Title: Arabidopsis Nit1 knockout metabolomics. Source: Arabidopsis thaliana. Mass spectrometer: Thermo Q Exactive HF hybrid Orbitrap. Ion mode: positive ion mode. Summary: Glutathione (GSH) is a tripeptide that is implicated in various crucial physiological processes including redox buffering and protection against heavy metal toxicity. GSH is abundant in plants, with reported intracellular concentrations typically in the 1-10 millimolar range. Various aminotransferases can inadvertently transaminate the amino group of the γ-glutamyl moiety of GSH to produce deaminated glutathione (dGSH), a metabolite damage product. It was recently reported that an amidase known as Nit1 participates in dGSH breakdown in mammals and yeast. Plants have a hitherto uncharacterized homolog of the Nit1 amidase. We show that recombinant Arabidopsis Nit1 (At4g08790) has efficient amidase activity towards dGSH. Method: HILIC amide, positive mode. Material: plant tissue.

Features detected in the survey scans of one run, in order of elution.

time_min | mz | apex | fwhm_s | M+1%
9.01 | 245.090 | 1.1e6 | 3 | -
9.02 | 183.390 | 1.9e6 | 3 | -
9.02 | 188.151 | 7.1e6 | 3 | 9
9.02 | 187.071 | 3.0e6 | 2 | -
9.03 | 184.061 | 5.0e6 | 7 | -
9.04 | 550.206 | 5.5e6 | 2 | 22
9.04 | 492.196 | 3.4e6 | 4 | 25
9.04 | 91.783 | 3.0e6 | 3 | -
9.04 | 222.029 | 2.7e6 | 3 | -
9.04 | 206.055 | 2.5e6 | 4 | -
9.04 | 232.120 | 1.7e6 | 4 | -
9.04 | 91.785 | 1.6e6 | 3 | -
9.04 | 104.107 | 1.3e6 | 5 | -
9.05 | 233.161 | 5.2e6 | 3 | -
9.05 | 181.059 | 2.5e6 | 3 | -
9.05 | 187.165 | 1.7e6 | 3 | -
9.05 | 206.152 | 5.9e6 | 5 | 31
9.05 | 199.132 | 3.4e6 | 4 | 29
9.05 | 187.162 | 2.3e6 | 4 | -
9.05 | 171.150 | 1.8e6 | 4 | -
9.06 | 219.171 | 7.4e6 | 2 | -
9.06 | 287.183 | 1.4e6 | 3 | -
9.06 | 189.173 | 1.1e6 | 4 | -
9.07 | 125.000 | 5.5e6 | 6 | -
9.07 | 289.151 | 5.3e6 | 2 | -
9.07 | 91.058 | 4.1e6 | 3 | -
9.07 | 86.096 | 2.2e6 | 6 | -
9.07 | 304.151 | 4.6e6 | 3 | 10
9.07 | 136.057 | 2.8e6 | 3 | -
9.07 | 119.053 | 2.8e6 | 3 | -
9.07 | 287.135 | 2.2e6 | 2 | -
9.07 | 242.078 | 1.6e6 | 3 | -
9.07 | 89.043 | 1.2e6 | 3 | -
9.07 | 70.029 | 1.1e6 | 4 | -
9.08 | 323.109 | 4.8e6 | 2 | -
9.08 | 204.087 | 1.2e6 | 2 | -
9.09 | 309.113 | 5.1e6 | 6 | -
9.09 | 261.054 | 3.6e6 | 2 | -
9.09 | 219.098 | 3.3e6 | 4 | -
9.09 | 353.156 | 1.3e6 | 3 | -
9.09 | 135.042 | 1.3e6 | 3 | -
9.09 | 252.108 | 1.3e6 | 2 | -
9.09 | 309.157 | 1.3e6 | 6 | -
9.09 | 282.119 | 1.2e6 | 7 | -
9.09 | 249.108 | 1.2e6 | 1 | -
9.09 | 239.042 | 1.1e6 | 4 | -
9.10 | 162.076 | 3.0e6 | 3 | -
9.10 | 233.655 | 2.1e6 | 2 | -
9.10 | 166.071 | 1.8e6 | 2 | -
9.10 | 305.146 | 1.1e6 | 3 | -
9.11 | 130.050 | 8.8e6 | 2 | -
9.11 | 180.087 | 3.5e6 | 2 | -
9.11 | 77.281 | 6.0e6 | 7 | -
9.11 | 77.282 | 3.8e6 | 7 | -
9.11 | 225.087 | 1.2e6 | 4 | -
9.12 | 72.081 | 8.8e6 | 3 | 3
9.12 | 359.228 | 3.6e6 | 3 | -
9.12 | 260.197 | 3.3e6 | 2 | -
9.12 | 131.542 | 1.8e6 | 2 | -
9.12 | 132.983 | 1.8e6 | 2 | -
9.12 | 312.138 | 1.1e6 | 4 | -
9.13 | 66.068 | 3.7e6 | 4 | -
9.13 | 60.056 | 3.6e6 | 2 | -
9.13 | 163.072 | 2.4e6 | 2 | -
9.13 | 97.076 | 1.8e6 | 3 | -
9.13 | 129.313 | 1.7e6 | 2 | -
9.13 | 132.984 | 1.2e6 | 2 | -
9.13 | 115.100 | 1.1e6 | 2 | -
9.13 | 130.717 | 1.1e6 | 3 | -
9.13 | 142.027 | 4.4e6 | 7 | -
9.13 | 172.121 | 4.0e6 | 3 | 21
9.13 | 343.234 | 3.3e6 | 2 | -
9.14 | 174.160 | 1.7e6 | 2 | -
9.15 | 270.101 | 1.7e6 | 2 | -
9.15 | 176.141 | 1.7e6 | 2 | -
9.15 | 358.211 | 1.6e6 | 2 | -
9.15 | 222.061 | 1.5e6 | 4 | -
9.16 | 130.086 | 8.9e6 | 4 | 7
9.16 | 252.108 | 5.9e6 | 2 | -
9.16 | 190.132 | 2.3e6 | 2 | -
9.16 | 184.028 | 1.8e6 | 4 | -
9.16 | 188.151 | 1.4e6 | 2 | -
9.16 | 342.140 | 1.1e6 | 3 | -
9.17 | 238.092 | 7.6e6 | 9 | 13
9.17 | 276.119 | 5.0e6 | 2 | -
9.17 | 360.151 | 3.4e6 | 3 | 8
9.17 | 258.156 | 3.0e6 | 3 | -
9.17 | 266.087 | 2.4e6 | 4 | -
9.17 | 337.161 | 2.3e6 | 2 | -
9.17 | 344.134 | 2.0e6 | 2 | -
9.17 | 372.201 | 1.5e6 | 2 | -
9.17 | 248.077 | 1.3e6 | 2 | -
9.17 | 186.021 | 1.3e6 | 2 | -
9.17 | 73.777 | 1.3e6 | 7 | -
9.17 | 192.378 | 1.2e6 | 3 | -
9.17 | 231.098 | 1.1e6 | 2 | -
9.17 | 144.138 | 1.0e6 | 3 | -
9.18 | 190.157 | 6.3e6 | 3 | -
9.18 | 84.081 | 3.5e6 | 3 | -
9.19 | 189.877 | 1.0e6 | 3 | -
9.20 | 233.161 | 2.2e6 | 4 | -
9.20 | 129.066 | 1.0e6 | 8 | -
9.20 | 395.130 | 2.1e6 | 4 | 13
9.20 | 244.166 | 1.6e6 | 3 | -
9.20 | 211.072 | 1.2e6 | 4 | -
9.20 | 290.099 | 1.1e6 | 5 | -
9.21 | 100.076 | 6.9e6 | 4 | -
9.21 | 434.187 | 4.2e6 | 3 | 18
9.21 | 124.096 | 1.9e6 | 2 | -
9.21 | 255.108 | 1.0e6 | 3 | -
9.21 | 550.198 | 1.0e6 | 3 | -
9.22 | 98.984 | 4.8e6 | 3 | -
9.22 | 417.161 | 1.3e6 | 3 | -
9.22 | 256.085 | 6.8e6 | 2 | 9
9.22 | 191.151 | 1.1e6 | 4 | -
9.23 | 293.098 | 7.6e6 | 9 | 9
9.23 | 177.087 | 3.6e6 | 4 | -
9.23 | 305.146 | 2.4e6 | 7 | -
9.23 | 232.082 | 1.6e6 | 6 | -
9.23 | 173.140 | 1.5e6 | 4 | -
9.23 | 262.104 | 1.2e6 | 2 | -
9.24 | 263.088 | 3.4e6 | 10 | -
9.24 | 256.130 | 2.7e6 | 15 | 13
9.24 | 118.086 | 2.5e6 | 16 | 6
9.24 | 492.193 | 2.1e6 | 2 | 23
9.24 | 235.093 | 1.5e6 | 4 | -
9.24 | 147.067 | 1.4e6 | 15 | -
9.24 | 288.119 | 1.4e6 | 4 | -
9.24 | 77.527 | 1.3e6 | 6 | -
9.24 | 133.061 | 3.3e6 | 9 | -
9.24 | 260.172 | 2.2e6 | 3 | -
9.24 | 184.066 | 1.6e6 | 6 | -
9.24 | 129.066 | 1.2e6 | 9 | -
9.26 | 158.027 | 5.4e6 | 4 | 5
9.26 | 247.140 | 1.6e6 | 3 | 15
9.27 | 275.135 | 3.9e6 | 3 | 10
9.27 | 199.189 | 1.1e6 | 15 | -
9.27 | 184.081 | 1.4e6 | 5 | -
9.27 | 292.169 | 1.2e6 | 3 | -
9.28 | 204.087 | 3.8e6 | 3 | -
9.28 | 338.156 | 3.5e6 | 5 | 12
9.29 | 88.076 | 5.6e6 | 16 | 5
9.29 | 263.172 | 5.6e6 | 4 | 12
9.29 | 118.086 | 2.9e6 | 8 | -
9.29 | 307.096 | 1.3e6 | 2 | -
9.29 | 118.065 | 1.9e6 | 39 | -
9.29 | 364.118 | 1.9e6 | 2 | -
9.30 | 106.050 | 2.3e6 | 17 | -
9.31 | 134.045 | 8.1e6 | 5 | -
9.31 | 165.074 | 5.2e6 | 4 | -
9.31 | 74.060 | 3.6e6 | 5 | -
9.31 | 295.060 | 3.0e6 | 3 | -
9.31 | 74.024 | 2.7e6 | 4 | -
9.31 | 347.140 | 2.1e6 | 3 | -
9.31 | 103.052 | 1.1e6 | 3 | -
9.32 | 84.045 | 3.9e6 | 6 | -
9.32 | 163.498 | 1.2e6 | 2 | -
9.32 | 164.653 | 1.2e6 | 3 | -
9.32 | 166.671 | 1.1e6 | 3 | -
9.32 | 161.536 | 9.9e5 | 3 | -
9.33 | 205.082 | 8.5e6 | 3 | 8
9.34 | 100.076 | 7.3e6 | 9 | -
9.34 | 111.055 | 1.8e6 | 5 | -
9.34 | 102.058 | 1.3e6 | 5 | -
9.35 | 309.130 | 5.2e6 | 2 | -
9.35 | 157.075 | 3.0e6 | 5 | -
9.35 | 256.129 | 1.8e6 | 2 | -
9.35 | 259.129 | 1.1e6 | 1 | -
9.36 | 170.093 | 6.0e6 | 2 | -
9.37 | 277.151 | 4.0e6 | 2 | -
9.37 | 343.124 | 3.5e6 | 2 | -
9.37 | 307.198 | 4.0e6 | 2 | -
9.37 | 132.133 | 3.7e6 | 7 | -
9.37 | 248.197 | 2.7e6 | 2 | -
9.37 | 70.065 | 2.2e6 | 2 | -
9.37 | 293.182 | 1.4e6 | 2 | -
9.37 | 191.139 | 1.4e6 | 1 | -
9.38 | 114.103 | 4.2e6 | 11 | -
9.38 | 98.060 | 1.0e6 | 5 | -
9.39 | 70.065 | 5.5e6 | 4 | -
9.39 | 697.455 | 4.8e6 | 2 | 30
9.39 | 172.321 | 4.5e6 | 2 | -
9.39 | 177.984 | 4.4e6 | 2 | -
9.39 | 173.188 | 1.2e6 | 3 | -
9.39 | 177.082 | 1.2e6 | 4 | -
9.39 | 73.064 | 1.1e6 | 4 | -
9.39 | 795.431 | 1.1e6 | 2 | -
9.40 | 174.485 | 3.5e6 | 3 | -
9.40 | 175.756 | 3.4e6 | 4 | -
9.40 | 87.306 | 2.2e6 | 4 | -
9.40 | 621.319 | 2.1e6 | 2 | -
9.40 | 60.056 | 1.4e6 | 3 | -
9.40 | 87.307 | 1.4e6 | 4 | -
9.41 | 177.113 | 8.6e6 | 5 | -
9.41 | 157.108 | 2.7e6 | 4 | -
9.41 | 304.223 | 1.2e6 | 4 | -
9.42 | 175.163 | 5.3e6 | 4 | -
9.42 | 174.482 | 2.9e6 | 3 | -
9.42 | 130.050 | 2.8e6 | 2 | -
9.42 | 359.189 | 1.5e6 | 10 | -
9.42 | 87.079 | 1.3e6 | 3 | -
9.42 | 175.759 | 2.9e6 | 4 | -
9.42 | 205.130 | 1.0e6 | 2 | -
9.43 | 172.324 | 2.5e6 | 2 | -
9.43 | 85.076 | 1.2e6 | 3 | -
9.43 | 197.101 | 1.1e6 | 8 | -
9.44 | 191.066 | 1.5e6 | 2 | -
9.44 | 74.024 | 1.4e6 | 5 | -
9.44 | 109.029 | 5.8e6 | 1 | -
9.44 | 113.071 | 1.4e6 | 5 | -
9.45 | 112.087 | 1.9e6 | 13 | -
9.46 | 243.027 | 4.4e6 | 3 | -
9.46 | 172.322 | 2.1e6 | 3 | -
9.46 | 207.006 | 1.3e6 | 2 | -
9.46 | 278.064 | 1.1e6 | 3 | -
9.47 | 522.204 | 7.7e6 | 2 | 22
9.47 | 85.029 | 1.3e6 | 3 | -
9.47 | 325.113 | 1.2e6 | 3 | -
9.47 | 127.039 | 1.1e6 | 2 | -
9.47 | 343.124 | 1.0e6 | 2 | -
9.47 | 351.213 | 3.2e6 | 5 | 25
9.47 | 263.172 | 1.3e6 | 7 | -
9.47 | 145.050 | 1.1e6 | 151 | -
9.47 | 260.054 | 1.0e6 | 3 | -
9.48 | 100.076 | 7.0e6 | 4 | -
9.48 | 84.081 | 3.1e6 | 1 | -
9.48 | 246.182 | 1.6e6 | 4 | -
9.49 | 244.093 | 3.0e6 | 3 | -
9.49 | 275.053 | 1.6e6 | 3 | -
9.49 | 276.119 | 2.7e6 | 2 | -
9.49 | 148.110 | 1.5e6 | 3 | -
9.50 | 304.223 | 4.7e6 | 2 | 13
9.50 | 129.102 | 3.6e6 | 3 | -
9.50 | 355.155 | 2.9e6 | 3 | -
9.50 | 132.133 | 2.1e6 | 7 | -
9.50 | 221.150 | 2.0e6 | 5 | -
9.51 | 284.080 | 1.2e6 | 2 | -
9.51 | 786.164 | 1.2e6 | 2 | -
9.52 | 307.162 | 1.4e6 | 7 | -
9.52 | 411.272 | 8.9e6 | 2 | 24
9.53 | 293.234 | 1.5e6 | 5 | -
9.53 | 147.067 | 1.1e6 | 7 | -
9.53 | 318.203 | 1.4e6 | 3 | -
9.53 | 175.144 | 1.1e6 | 11 | -
9.54 | 393.235 | 3.6e6 | 3 | 20
9.54 | 203.103 | 2.3e6 | 3 | -
9.55 | 70.065 | 8.3e6 | 5 | 6
9.55 | 409.230 | 1.1e6 | 3 | -
9.56 | 260.053 | 4.5e6 | 3 | -
9.56 | 273.120 | 2.3e6 | 5 | 18
9.56 | 97.076 | 1.1e6 | 5 | -
9.57 | 100.076 | 7.9e6 | 4 | -
9.57 | 301.224 | 6.7e6 | 3 | 12
9.57 | 98.984 | 2.2e6 | 5 | -
9.57 | 278.064 | 2.1e6 | 4 | -
9.58 | 146.165 | 6.1e6 | 13 | -
9.58 | 355.012 | 9.9e5 | 2 | -
9.58 | 355.155 | 1.6e6 | 3 | -
9.58 | 264.192 | 1.5e6 | 2 | -
9.58 | 247.140 | 1.2e6 | 3 | -
9.60 | 204.135 | 5.1e6 | 5 | -
9.60 | 74.097 | 1.8e6 | 15 | -
9.60 | 304.151 | 5.7e6 | 2 | 14
9.60 | 304.223 | 3.6e6 | 4 | 14
9.60 | 73.294 | 2.0e6 | 4 | -
9.60 | 237.016 | 1.6e6 | 4 | -
9.60 | 219.005 | 1.6e6 | 4 | -
9.60 | 315.185 | 1.4e6 | 2 | -
9.60 | 273.037 | 1.3e6 | 5 | -
9.60 | 73.295 | 1.3e6 | 4 | -
9.61 | 424.102 | 5.7e6 | 3 | 16
9.61 | 262.104 | 3.2e6 | 3 | -
9.61 | 264.108 | 1.6e6 | 7 | -
9.61 | 221.077 | 1.1e6 | 3 | -
9.62 | 435.137 | 1.9e6 | 3 | 24
9.63 | 88.076 | 4.5e6 | 3 | -
9.63 | 378.116 | 2.4e6 | 2 | -
9.64 | 437.225 | 1.0e6 | 3 | -
9.65 | 393.235 | 3.1e6 | 4 | 16
9.65 | 100.076 | 7.7e6 | 9 | -
9.66 | 88.076 | 5.1e6 | 5 | -
9.66 | 360.150 | 1.9e6 | 3 | 16
9.68 | 318.130 | 7.8e6 | 9 | 13
9.68 | 286.140 | 2.2e6 | 2 | -
9.68 | 235.129 | 1.5e6 | 4 | 6
9.68 | 123.055 | 4.8e6 | 4 | 7
9.68 | 283.187 | 2.9e6 | 3 | 12
9.68 | 136.062 | 1.0e6 | 4 | -
9.69 | 248.088 | 1.5e6 | 2 | -
9.70 | 147.077 | 8.6e6 | 3 | -
9.70 | 130.050 | 7.8e6 | 5 | -
9.70 | 332.562 | 3.4e6 | 3 | 33
9.71 | 84.045 | 2.4e6 | 6 | -
9.71 | 471.183 | 2.0e6 | 4 | 18
9.71 | 298.097 | 1.9e6 | 3 | 12
9.71 | 308.109 | 1.5e6 | 5 | -
9.71 | 76.039 | 1.3e6 | 11 | -
9.71 | 401.061 | 1.1e6 | 3 | -
9.72 | 290.099 | 1.8e6 | 4 | 13
9.72 | 258.145 | 1.7e6 | 3 | 21
9.72 | 119.082 | 1.5e6 | 3 | -
9.73 | 147.077 | 8.7e6 | 9 | -
9.73 | 207.006 | 6.9e6 | 3 | 6
9.73 | 521.067 | 6.6e6 | 3 | 14
9.73 | 502.117 | 5.4e6 | 2 | 15
9.73 | 309.130 | 4.4e6 | 8 | -
9.73 | 295.114 | 3.4e6 | 10 | 15
9.73 | 109.029 | 2.0e6 | 4 | 6
9.73 | 332.145 | 1.9e6 | 2 | -
9.73 | 146.081 | 1.7e6 | 21 | -
9.73 | 455.151 | 1.5e6 | 2 | 20
9.73 | 305.135 | 1.2e6 | 7 | 9
9.73 | 293.098 | 1.1e6 | 4 | -
9.73 | 444.103 | 1.1e6 | 3 | -
9.73 | 260.053 | 1.1e6 | 4 | -
9.73 | 277.140 | 7.7e6 | 2 | 13
9.73 | 116.071 | 7.0e6 | 5 | -
9.73 | 273.143 | 1.8e6 | 3 | 19
9.73 | 248.124 | 1.4e6 | 3 | -
9.73 | 200.032 | 1.1e6 | 3 | -
9.74 | 293.117 | 2.3e6 | 2 | 14
9.74 | 306.654 | 2.3e6 | 3 | 20
9.75 | 374.130 | 6.6e6 | 5 | 13
9.75 | 102.055 | 5.2e6 | 4 | -
9.75 | 88.076 | 4.8e6 | 2 | -
9.75 | 595.104 | 1.8e6 | 2 | -
9.75 | 100.076 | 6.9e6 | 2 | -
9.75 | 612.128 | 2.8e6 | 8 | 26
9.75 | 84.045 | 2.6e6 | 4 | -
9.75 | 74.097 | 2.0e6 | 6 | -
9.75 | 258.110 | 1.7e6 | 22 | -
9.75 | 83.767 | 1.0e6 | 2 | -
9.76 | 88.076 | 5.2e6 | 12 | -
9.77 | 304.162 | 7.3e6 | 3 | 11
9.77 | 285.120 | 1.5e6 | 3 | -
9.77 | 251.160 | 1.8e6 | 4 | 9
9.78 | 304.151 | 5.6e6 | 4 | 10
9.78 | 115.087 | 1.4e6 | 2 | -
9.78 | 276.156 | 1.3e6 | 3 | -
9.78 | 177.087 | 1.1e6 | 3 | -
9.79 | 265.140 | 4.1e6 | 2 | 9
9.79 | 233.125 | 1.3e6 | 2 | -
9.79 | 262.140 | 1.2e6 | 2 | -
9.79 | 444.236 | 1.2e6 | 3 | 44
9.79 | 302.117 | 1.0e6 | 2 | -
9.80 | 118.086 | 3.2e6 | 10 | -
9.80 | 251.167 | 1.4e6 | 3 | 19
9.80 | 662.215 | 2.8e6 | 4 | 28
9.80 | 301.654 | 1.8e6 | 2 | 32
9.80 | 405.162 | 1.2e6 | 2 | -
9.80 | 204.135 | 1.0e6 | 3 | -
9.82 | 254.589 | 1.1e6 | 2 | -
9.83 | 130.050 | 8.6e6 | 2 | -
9.83 | 133.028 | 5.6e6 | 3 | -
9.83 | 289.049 | 2.6e6 | 3 | 11
9.83 | 207.098 | 2.2e6 | 2 | 8
9.83 | 187.000 | 1.6e6 | 9 | -
9.83 | 106.050 | 1.4e6 | 9 | -
9.83 | 248.022 | 1.4e6 | 5 | -
9.83 | 246.218 | 1.1e6 | 3 | -
9.83 | 96.044 | 1.1e6 | 2 | -
9.84 | 262.140 | 5.8e6 | 2 | 10
9.84 | 168.066 | 4.9e6 | 3 | 10
9.84 | 126.055 | 2.0e6 | 4 | -
9.84 | 98.060 | 1.2e6 | 5 | -
9.85 | 144.066 | 5.3e6 | 3 | 6
9.85 | 290.146 | 2.5e6 | 2 | 17
9.85 | 608.090 | 1.9e6 | 3 | 21
9.87 | 133.028 | 4.3e6 | 5 | -
9.87 | 251.160 | 1.2e6 | 4 | -
9.89 | 298.188 | 2.4e6 | 2 | 13
9.90 | 133.061 | 1.7e6 | 21 | -
9.90 | 180.088 | 3.8e6 | 3 | 6
9.90 | 84.045 | 2.4e6 | 18 | 6
9.90 | 359.086 | 1.6e6 | 3 | 13
9.90 | 240.072 | 1.4e6 | 12 | -
9.90 | 308.091 | 1.1e6 | 9 | -
9.90 | 469.215 | 1.1e6 | 3 | 22
9.91 | 118.086 | 3.2e6 | 10 | -
9.91 | 123.055 | 2.2e6 | 2 | 8
9.91 | 323.109 | 1.9e6 | 2 | -
9.91 | 118.065 | 1.6e6 | 5 | -
9.91 | 235.093 | 1.4e6 | 13 | 13
9.91 | 74.060 | 1.3e6 | 17 | -
9.91 | 339.140 | 1.1e6 | 14 | 20
9.92 | 486.146 | 2.3e6 | 3 | 18
9.93 | 118.087 | 3.1e6 | 2 | -
9.93 | 293.700 | 2.5e6 | 3 | 34
9.93 | 309.166 | 2.0e6 | 5 | 13
9.93 | 90.055 | 1.0e6 | 48 | -
9.94 | 390.080 | 1.8e6 | 3 | 12
9.94 | 422.037 | 1.6e6 | 4 | 12
9.95 | 88.076 | 5.2e6 | 3 | -
9.95 | 295.150 | 5.0e6 | 5 | 14
9.95 | 318.059 | 1.1e6 | 3 | 11
9.96 | 378.225 | 2.8e6 | 2 | 40
9.96 | 74.097 | 1.9e6 | 23 | -
9.97 | 414.125 | 1.5e6 | 2 | 17
9.97 | 88.076 | 5.1e6 | 13 | -
9.97 | 444.135 | 3.1e6 | 3 | 17
